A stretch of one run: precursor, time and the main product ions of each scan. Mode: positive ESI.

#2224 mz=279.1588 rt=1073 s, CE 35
peakList = [(149.1104, 37), (167.0210, 21), (201.0666, 7), (204.9212, 100), (237.8767, 35), (261.0114, 16)]

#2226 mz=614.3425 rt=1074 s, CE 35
peakList = [(194.8756, 29), (280.9460, 70), (331.1640, 19), (415.7019, 9), (460.3650, 45), (469.8878, 15), (515.2034, 40), (523.0697, 72), (523.8584, 13), (534.9741, 51), (551.5951, 24), (567.9764, 14), (568.6014, 9), (572.4808, 50), (593.6031, 40), (595.7121, 100), (597.1341, 40), (604.7545, 50)]

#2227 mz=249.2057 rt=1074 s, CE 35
peakList = [(101.0616, 7), (114.9063, 33), (117.0496, 21), (173.1706, 100), (174.9710, 13), (187.0046, 5), (193.0636, 15), (203.1959, 12), (207.9278, 11), (209.0286, 11), (220.7908, 10), (227.0082, 4), (231.0684, 30)]

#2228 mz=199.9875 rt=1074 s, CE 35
peakList = [(158.8429, 100), (182.0141, 8)]

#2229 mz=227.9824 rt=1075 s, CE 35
peakList = [(186.8875, 100), (210.0275, 10)]

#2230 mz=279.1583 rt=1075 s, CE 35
peakList = [(149.0440, 25), (166.9718, 20), (204.8640, 100), (237.9843, 22), (243.2254, 5), (260.9156, 14)]

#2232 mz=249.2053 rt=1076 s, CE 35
peakList = [(114.9965, 26), (116.9589, 11), (173.1762, 100), (175.0456, 5), (193.1363, 7), (203.0963, 6), (205.1265, 6), (208.1278, 11), (213.1635, 5), (220.9205, 6), (230.9407, 19)]

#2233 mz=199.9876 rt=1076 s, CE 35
peakList = [(158.8666, 100), (181.8616, 11)]

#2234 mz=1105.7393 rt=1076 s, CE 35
peakList = [(979.5022, 100), (1077.4246, 65), (1088.4976, 27)]

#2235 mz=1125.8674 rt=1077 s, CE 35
peakList = [(1107.5707, 36), (1111.8303, 100)]

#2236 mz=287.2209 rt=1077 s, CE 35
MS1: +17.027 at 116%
peakList = [(123.0800, 7), (125.0148, 25), (149.1486, 6), (157.1048, 8), (158.9941, 7), (173.0098, 6), (187.0508, 15), (199.1279, 16), (212.1921, 7), (223.0024, 13), (224.9929, 34), (229.1568, 17), (241.1212, 15), (243.8773, 6), (245.8798, 42), (247.0975, 13), (251.0617, 13), (263.7186, 7), (269.2275, 100), (270.2043, 8), (270.9910, 18), (273.1940, 9)]

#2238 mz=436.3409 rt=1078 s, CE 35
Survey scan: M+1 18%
peakList = [(389.9735, 5), (390.9918, 100), (417.6597, 6)]

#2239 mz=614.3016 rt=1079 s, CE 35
peakList = [(273.0379, 56), (383.2608, 19), (542.7585, 100), (562.6530, 25), (572.9595, 46), (585.4125, 14), (589.5312, 48), (596.7164, 31), (606.1910, 18)]

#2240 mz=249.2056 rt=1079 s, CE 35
peakList = [(100.9099, 6), (115.0450, 30), (117.0506, 10), (173.1232, 100), (175.1565, 8), (193.0753, 8), (203.1906, 5), (206.9901, 4), (208.0608, 7), (209.0005, 8), (221.0712, 6), (231.0786, 23)]

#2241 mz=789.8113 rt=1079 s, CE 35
peakList = [(678.3747, 15), (743.7300, 46), (754.0528, 41), (771.3543, 100), (775.8975, 26)]

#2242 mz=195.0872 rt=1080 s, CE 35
peakList = [(88.8812, 4), (133.1501, 6), (137.9726, 100), (176.9101, 44)]

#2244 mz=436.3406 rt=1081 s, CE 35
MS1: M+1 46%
peakList = [(391.0222, 100), (418.0418, 7)]

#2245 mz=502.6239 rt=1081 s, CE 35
peakList = [(174.9462, 60), (394.6643, 19), (409.0565, 16), (428.1859, 24), (442.8600, 13), (461.0335, 20), (461.8297, 16), (465.4864, 28), (474.8969, 22), (476.3896, 34), (480.1967, 14), (483.7997, 16), (484.4328, 40), (485.0857, 99), (487.2213, 100)]

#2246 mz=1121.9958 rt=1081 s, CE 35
peakList = [(454.2256, 5), (645.9196, 6), (678.0838, 6), (679.3102, 5), (765.9848, 6), (778.0299, 10), (790.2906, 5), (858.3669, 4), (878.2058, 21), (879.0841, 19), (890.1935, 43), (891.3256, 6), (990.0985, 100), (991.2017, 14)]

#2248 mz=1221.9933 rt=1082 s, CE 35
peakList = [(667.2415, 4), (766.2052, 10), (778.1713, 10), (878.2416, 34), (890.2030, 15), (978.2048, 23), (979.1646, 22), (990.1237, 76), (991.3372, 9), (1090.0575, 100), (1091.0466, 11)]

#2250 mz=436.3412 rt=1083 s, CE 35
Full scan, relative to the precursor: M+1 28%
peakList = [(391.0020, 100), (417.8153, 4)]

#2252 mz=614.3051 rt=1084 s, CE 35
peakList = [(477.1618, 15), (516.8221, 34), (518.4010, 17), (567.3467, 26), (567.9807, 100), (572.8149, 29), (576.2936, 31), (578.1044, 16), (583.3068, 9), (586.6617, 38), (595.8745, 85), (596.8084, 16), (598.8648, 40)]

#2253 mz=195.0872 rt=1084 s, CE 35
peakList = [(88.9200, 4), (109.9776, 4), (138.0141, 100), (151.0380, 5), (176.9401, 47)]

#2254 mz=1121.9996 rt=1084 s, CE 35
peakList = [(666.3175, 6), (766.1626, 6), (778.1298, 21), (789.8813, 7), (866.3057, 5), (878.0076, 24), (878.8698, 9), (890.1382, 50), (891.0674, 5), (989.6243, 13), (990.2400, 100), (991.3735, 13)]

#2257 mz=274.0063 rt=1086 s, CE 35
peakList = [(117.1379, 6), (163.2067, 6), (177.0311, 6), (184.1151, 5), (194.0032, 6), (202.9221, 7), (216.0238, 8), (217.0781, 4), (227.9452, 4), (232.8742, 100), (250.9917, 22), (255.2608, 18), (255.9912, 41)]

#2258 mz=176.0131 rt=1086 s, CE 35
peakList = [(119.1203, 6), (129.9424, 7), (132.9432, 10), (134.9057, 94), (148.0003, 19), (157.9992, 100)]

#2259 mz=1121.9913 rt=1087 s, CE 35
peakList = [(766.2437, 10), (766.9840, 7), (778.1268, 13), (790.1457, 8), (878.1122, 9), (879.2778, 7), (890.1450, 22), (990.1049, 100), (991.1865, 13)]

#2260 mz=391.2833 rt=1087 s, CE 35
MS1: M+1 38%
peakList = [(149.0685, 100), (150.0463, 37), (167.0100, 36), (168.1179, 21), (279.0730, 16), (280.0000, 44), (302.8109, 23), (314.0285, 8), (346.2997, 7), (346.9643, 11), (351.0472, 20), (351.8032, 6), (363.6558, 7), (374.0252, 38), (374.8616, 9), (382.9185, 7)]

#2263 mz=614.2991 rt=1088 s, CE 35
peakList = [(349.8496, 9), (359.0350, 22), (405.4944, 18), (526.5822, 7), (533.9157, 15), (572.4793, 59), (575.8904, 22), (577.6808, 18), (594.7554, 50), (595.8235, 100), (597.5334, 24), (604.9521, 22)]

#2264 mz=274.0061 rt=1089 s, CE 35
peakList = [(154.1389, 12), (163.1829, 7), (175.1922, 5), (203.1163, 22), (212.1450, 7), (213.0406, 8), (217.1339, 21), (228.0883, 11), (230.0542, 13), (231.1924, 6), (232.0786, 24), (232.9378, 100), (244.1036, 11), (245.1872, 8), (245.9467, 10), (248.0896, 16), (251.0526, 36), (255.3181, 87), (256.2479, 50), (257.0930, 7), (259.0541, 6)]

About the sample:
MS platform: LTQ-FT (Thermo Fisher Scientific)
Run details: blank or medium control
Project: LC-MS analysis of parsley
